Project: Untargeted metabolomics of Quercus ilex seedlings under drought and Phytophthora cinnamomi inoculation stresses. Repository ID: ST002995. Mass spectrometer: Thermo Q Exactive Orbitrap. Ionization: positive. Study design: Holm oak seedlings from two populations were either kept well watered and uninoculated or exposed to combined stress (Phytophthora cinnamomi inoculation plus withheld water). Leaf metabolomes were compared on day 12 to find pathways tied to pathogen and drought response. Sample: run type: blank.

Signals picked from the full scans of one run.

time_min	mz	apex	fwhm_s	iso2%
12.61	572.8542	3.7e5	7	-
12.61	202.9458	3.6e5	6	-
12.61	193.1309	5.9e5	108	-
12.61	106.9994	3.8e5	17	-
12.62	362.8747	1.7e6	76	-
12.62	201.1016	1.2e6	7	-
12.62	211.0936	7.5e5	128	-
12.62	197.0418	4.5e5	3	-
12.62	164.0011	3.4e5	2	-
12.62	650.7885	3.2e5	3	-
12.62	239.1613	1.1e6	113	-
12.62	227.9544	1.0e6	104	-
12.62	204.0557	7.7e5	124	-
12.62	504.8155	4.1e5	15	-
12.62	174.0319	3.7e5	6	-
12.62	408.9183	3.2e5	3	-
12.63	628.8582	9.4e5	102	-
12.63	89.1152	5.8e5	99	-
12.63	217.0466	5.7e5	110	-
12.63	249.0642	4.2e5	24	-
12.63	588.8186	3.9e5	17	-
12.63	341.2658	3.5e5	3	-
12.63	224.9271	3.0e5	3	-
12.63	265.0228	4.4e5	20	-
12.63	267.1927	3.9e5	18	-
12.63	480.8497	3.8e5	4	-
12.63	301.1591	3.6e5	11	-
12.63	271.1510	3.3e5	2	-
12.63	531.3861	3.1e5	5	-
12.64	498.9004	1.5e6	115	-
12.64	430.8621	1.3e6	73	-
12.64	322.8868	8.3e5	46	-
12.64	225.1458	7.1e5	122	-
12.64	139.0634	5.9e5	62	-
12.64	213.0730	4.6e5	24	-
12.64	155.0315	4.4e5	10	-
12.64	167.9879	4.3e5	25	-
12.64	656.8066	3.8e5	7	-
12.65	369.1280	6.1e5	102	-
12.65	442.8451	5.5e5	23	-
12.65	76.0472	4.6e5	11	-
12.65	167.0311	3.9e5	14	-
12.65	314.8851	3.4e5	13	-
12.65	235.0099	3.2e5	4	-
12.65	403.1906	6.8e5	87	-
12.65	150.1275	3.1e5	3	-
12.66	107.0370	8.7e5	50	-
12.66	127.0726	5.8e5	102	-
12.66	123.0914	5.7e5	84	-
12.66	758.8164	4.6e5	7	-
12.66	153.9482	3.3e5	2	-
12.66	149.0058	1.6e6	10	-
12.66	201.0997	1.4e6	71	-
12.66	213.1092	9.2e5	119	-
12.66	224.9498	3.5e5	5	-
12.67	133.0292	1.0e6	7	-
12.67	120.1016	4.5e5	39	-
12.67	243.1061	4.0e5	16	-
12.67	498.3992	3.6e5	5	-
12.67	118.0859	3.4e5	4	-
12.67	397.2920	3.2e5	3	-
12.67	383.2035	4.2e5	9	-
12.68	327.1774	6.9e5	131	-
12.68	588.8185	4.8e5	7	-
12.68	285.1670	3.9e5	16	-
12.68	251.1249	3.8e5	6	-
12.68	167.0676	3.2e5	3	-
12.68	199.0575	4.5e5	8	-
12.68	104.1068	3.4e5	5	-
12.69	201.1017	1.3e6	4	-
12.69	352.8758	4.8e5	28	-
12.69	346.9571	3.6e5	3	-
12.69	213.0731	3.5e5	3	-
12.69	271.1513	3.1e5	3	-
12.69	504.8667	7.0e5	62	-
12.69	259.0936	6.2e5	112	-
12.69	273.1669	4.8e5	24	-
12.69	385.2919	3.6e5	4	-
12.69	328.1588	3.4e5	3	-
12.70	116.9815	1.6e6	8	-
12.70	75.0996	1.1e6	115	-
12.70	171.0624	5.1e5	97	-
12.70	341.2659	3.6e5	3	-
12.70	119.9866	3.6e5	5	-
12.70	130.0554	3.5e5	3	-
12.70	71.9880	3.3e5	11	-
12.70	222.9291	3.3e5	6	-
12.70	159.9671	5.5e5	88	-
12.70	87.0775	4.4e5	4	-
12.70	86.9555	3.5e5	2	-
12.70	408.8803	2.8e5	2	-
12.71	187.0937	7.4e5	117	-
12.71	156.0264	4.2e5	8	-
12.71	170.9931	4.2e5	9	-
12.71	172.0940	3.5e5	3	-
12.71	211.0213	3.2e5	3	-
12.71	269.1356	3.8e5	7	-
12.71	578.8195	3.5e5	3	-
12.72	562.5191	2.0e6	3	-
12.72	576.5343	1.7e6	3	-
12.72	577.5373	1.1e6	2	-
12.72	621.4456	8.7e5	3	-
12.72	592.5292	5.5e5	2	-
12.72	311.2552	4.2e5	6	-
12.72	128.1431	4.2e5	23	-
12.72	572.8538	4.1e5	15	-
12.72	368.8407	4.1e5	6	-
12.72	241.1043	3.9e5	5	-
12.72	180.9036	3.8e5	5	-
12.72	202.9458	3.2e5	4	-
12.72	269.1722	3.0e5	3	-
12.73	107.0490	1.7e6	3	-
12.73	615.4288	1.3e6	3	-
12.73	419.3513	9.4e5	3	-
12.73	831.6101	7.4e5	3	-
12.73	590.5496	1.2e6	3	-
12.73	84.0806	4.9e5	15	-
12.73	74.0680	3.5e5	3	-
12.73	510.8327	3.1e5	5	-
12.74	116.9926	4.0e5	4	-
12.74	531.3861	3.5e5	2	-
12.74	254.8990	9.1e5	43	-
12.75	133.0292	1.1e6	8	-
12.75	152.0457	6.9e5	66	-
12.75	647.5685	3.6e5	12	-
12.76	341.2660	3.7e5	3	-
12.76	172.0940	3.5e5	7	-
12.76	447.2168	3.3e5	3	-
12.77	171.1488	3.1e5	3	-
12.77	149.0058	1.5e6	7	-
12.77	314.8851	4.0e5	16	-
12.77	156.9635	3.6e5	7	-
12.77	237.0738	3.6e5	3	-
12.77	656.8062	3.1e5	2	-
12.77	153.0519	2.9e5	3	-
12.78	116.9817	1.6e6	13	-
12.78	204.9567	1.5e6	113	-
12.78	107.0370	8.6e5	9	-
12.78	284.8886	8.1e5	51	-
12.78	155.0536	7.7e5	127	-
12.78	237.1457	7.1e5	138	-
12.78	305.1567	5.1e5	83	-
12.78	265.0227	4.5e5	4	-
12.78	189.0431	4.5e5	7	-
12.78	180.9997	4.0e5	4	-
12.78	201.0366	3.9e5	11	-
12.78	199.0575	3.7e5	9	-
12.78	243.1061	3.5e5	7	-
12.78	302.9363	2.8e5	1	-
12.78	213.0730	4.3e5	18	-
12.78	246.8976	3.5e5	2	-
12.79	346.8590	6.5e5	39	-
12.79	153.9482	4.1e5	10	-
12.79	335.2551	3.9e5	11	-
12.79	548.8368	3.5e5	5	-
12.79	106.9994	3.3e5	3	-
12.79	91.9798	4.6e5	97	-
12.80	312.8883	6.4e5	94	-
12.80	153.0789	5.7e5	51	-
12.80	203.1832	5.6e5	73	-
12.80	161.0562	5.2e5	74	-
12.80	220.9667	4.8e5	44	-
12.80	167.0311	4.0e5	5	-
12.80	442.3002	3.9e5	10	-
12.80	702.8619	3.9e5	7	-
12.80	267.1199	3.7e5	10	-
12.80	255.1199	6.0e5	118	-
12.80	566.8374	5.1e5	42	-
12.80	182.0287	4.9e5	18	-
12.80	487.3598	4.8e5	28	-
12.80	98.9611	4.2e5	8	-
12.80	572.8028	3.9e5	3	-
12.80	349.1826	2.7e5	2	-
12.81	352.8757	5.8e5	15	-
12.81	267.0323	4.6e5	99	-
12.81	124.9373	5.9e5	54	-
12.81	167.0645	5.7e5	55	-
12.81	560.8201	5.0e5	31	-
12.81	128.0190	3.5e5	5	-
12.82	113.0958	3.8e5	7	-
12.82	331.2084	3.6e5	3	-
12.82	174.0815	4.6e5	112	-
12.82	408.8801	3.6e5	3	-
12.82	180.9036	3.2e5	3	-
12.82	201.0431	2.7e5	2	-
12.83	201.1221	6.4e5	84	-
12.83	133.0412	5.1e5	20	-
12.83	235.0096	4.3e5	3	-
12.83	510.8322	3.5e5	3	-
12.83	383.2034	3.3e5	3	-
12.83	212.1001	3.1e5	3	-
12.83	213.1457	7.7e5	104	-
12.83	311.2552	3.8e5	2	-
12.83	297.2397	3.4e5	4	-
12.83	118.0860	3.0e5	5	-
12.84	551.4427	2.0e6	3	-
12.84	567.4167	6.5e5	3	-
12.84	244.9007	5.8e5	81	-
12.84	128.1431	4.0e5	3	-
12.84	251.1249	3.8e5	13	-
